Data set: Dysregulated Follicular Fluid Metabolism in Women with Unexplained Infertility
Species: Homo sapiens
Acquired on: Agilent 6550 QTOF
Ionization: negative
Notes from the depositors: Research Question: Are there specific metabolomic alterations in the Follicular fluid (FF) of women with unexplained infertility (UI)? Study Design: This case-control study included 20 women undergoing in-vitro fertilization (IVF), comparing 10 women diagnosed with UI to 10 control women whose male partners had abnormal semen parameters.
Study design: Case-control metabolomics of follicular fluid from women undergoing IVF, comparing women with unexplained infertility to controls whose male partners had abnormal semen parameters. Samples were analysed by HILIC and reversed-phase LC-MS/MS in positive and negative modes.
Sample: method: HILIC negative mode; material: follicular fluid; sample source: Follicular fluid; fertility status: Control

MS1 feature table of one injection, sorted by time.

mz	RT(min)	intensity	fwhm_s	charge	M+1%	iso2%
238.0902	17.79	8.0e2	55	-	-	-
495.0597	17.79	7.9e2	20	-	-	-
893.0122	17.79	6.0e2	20	-	-	-
340.0365	17.79	5.7e2	19	-	-	-
831.0120	17.79	5.7e2	13	-	-	-
516.5551	17.79	5.1e2	17	-	-	-
973.0072	17.79	5.0e2	16	-	-	-
808.9962	17.79	4.6e2	17	-	-	-
277.0444	17.85	7.3e2	22	-	-	-
829.1234	17.85	6.5e2	53	-	-	-
629.3766	17.85	5.1e2	20	-	-	-
625.0073	17.85	5.0e2	29	-	-	-
621.0064	17.85	4.6e2	19	-	-	-
927.0272	17.85	4.2e2	16	-	-	-
432.1308	17.85	4.1e2	20	-	-	-
195.9719	17.88	9.1e2	111	-	-	-
147.0051	17.88	8.5e2	127	-	-	-
751.0008	17.88	6.9e2	16	-	-	-
696.9900	17.88	6.0e2	15	-	-	-
909.0207	17.88	5.8e2	17	-	-	-
927.0088	17.88	5.6e2	28	-	-	-
829.0128	17.88	5.1e2	16	-	-	-
807.0148	17.88	4.9e2	30	-	-	-
891.0239	17.88	4.4e2	37	-	-	-
125.9429	17.90	9.6e2	112	-	-	-
114.9310	17.90	7.9e2	36	-	-	-
193.9750	17.90	7.4e2	76	-	-	-
361.0986	17.90	6.9e2	25	-	-	-
195.9016	17.90	6.1e2	39	-	-	-
883.0086	17.90	6.1e2	18	-	-	-
857.0092	17.90	5.3e2	35	-	-	-
295.0447	17.93	9.1e2	61	-	-	-
801.0158	17.93	7.2e2	22	-	-	-
281.0524	17.93	6.3e2	17	-	-	-
722.9991	17.93	6.0e2	27	-	-	-
795.0224	17.93	5.3e2	42	-	-	-
987.0130	17.93	5.3e2	19	-	-	-
391.0890	17.97	9.9e2	66	-	-	-
343.0664	17.97	9.1e2	37	-	-	-
734.9982	17.97	8.4e2	42	-	-	-
811.3718	17.97	7.5e2	26	-	-	-
770.9999	17.97	6.4e2	28	-	-	-
877.0126	17.97	6.0e2	32	-	-	-
572.0657	17.97	5.9e2	21	-	-	-
813.1351	18.03	7.7e2	167	-	-	-
746.9962	18.03	6.5e2	12	-	-	-
893.0153	18.03	6.3e2	10	-	-	-
915.0128	18.03	6.2e2	71	-	-	-
931.0247	18.03	6.2e2	34	-	-	-
973.0205	18.03	5.8e2	44	-	-	-
781.0101	18.03	5.7e2	27	-	-	-
961.0137	18.03	5.6e2	16	-	-	-
897.0113	18.03	5.5e2	45	-	-	-
805.0124	18.03	5.0e2	41	-	-	-
977.0157	18.03	4.9e2	20	-	-	-
741.0029	18.03	4.8e2	23	-	-	-
951.5644	18.03	4.4e2	15	-	-	-
957.0049	18.03	4.3e2	15	-	-	-
617.0454	18.06	1.0e3	8	-	-	-
724.0723	18.06	9.3e2	86	-	-	-
837.0037	18.06	7.5e2	37	-	-	-
719.0079	18.06	7.1e2	48	-	-	-
757.0069	18.06	6.7e2	31	-	-	-
769.0159	18.06	6.5e2	24	-	-	-
123.9459	18.08	9.2e2	118	-	-	-
998.1089	18.08	6.1e2	24	-	-	-
728.9987	18.08	5.9e2	17	-	-	-
442.0955	18.08	4.9e2	12	-	-	-
132.8965	18.09	1.3e3	138	-	-	-
925.0138	18.09	6.5e2	35	-	-	-
803.0092	18.09	6.3e2	38	-	-	-
714.9998	18.09	5.5e2	18	-	-	-
421.3020	18.09	5.5e2	28	-	-	-
993.0192	18.09	4.8e2	22	-	-	-
895.0087	18.09	4.8e2	15	-	-	-
969.0015	18.09	4.7e2	17	-	-	-
251.0337	18.13	1.4e3	17	-	-	-
190.9943	18.13	8.6e2	114	-	-	-
610.9975	18.13	6.5e2	33	-	-	-
674.9929	18.13	6.3e2	19	-	-	-
360.0970	18.13	6.0e2	19	-	-	-
865.0134	18.13	6.0e2	36	-	-	-
727.0138	18.13	5.8e2	20	-	-	-
173.8245	18.13	5.6e2	42	-	-	-
672.9987	18.13	5.5e2	23	-	-	-
791.0095	18.13	5.3e2	23	-	-	-
389.1088	18.17	8.9e2	18	-	-	-
767.0098	18.17	7.2e2	50	-	-	-
717.0094	18.17	7.1e2	16	-	-	-
375.0960	18.17	7.0e2	72	-	-	-
731.0057	18.17	6.8e2	24	-	-	-
933.0163	18.17	6.8e2	37	-	-	-
843.0255	18.17	6.6e2	11	-	-	-
737.0034	18.17	6.3e2	51	-	-	-
891.0094	18.17	6.3e2	13	-	-	-
833.0119	18.17	6.2e2	9	-	-	-
347.1283	18.17	5.9e2	34	-	-	-
855.0125	18.17	5.1e2	37	-	-	-
999.0164	18.17	5.1e2	19	-	-	-
234.9837	18.17	5.1e2	15	-	-	-
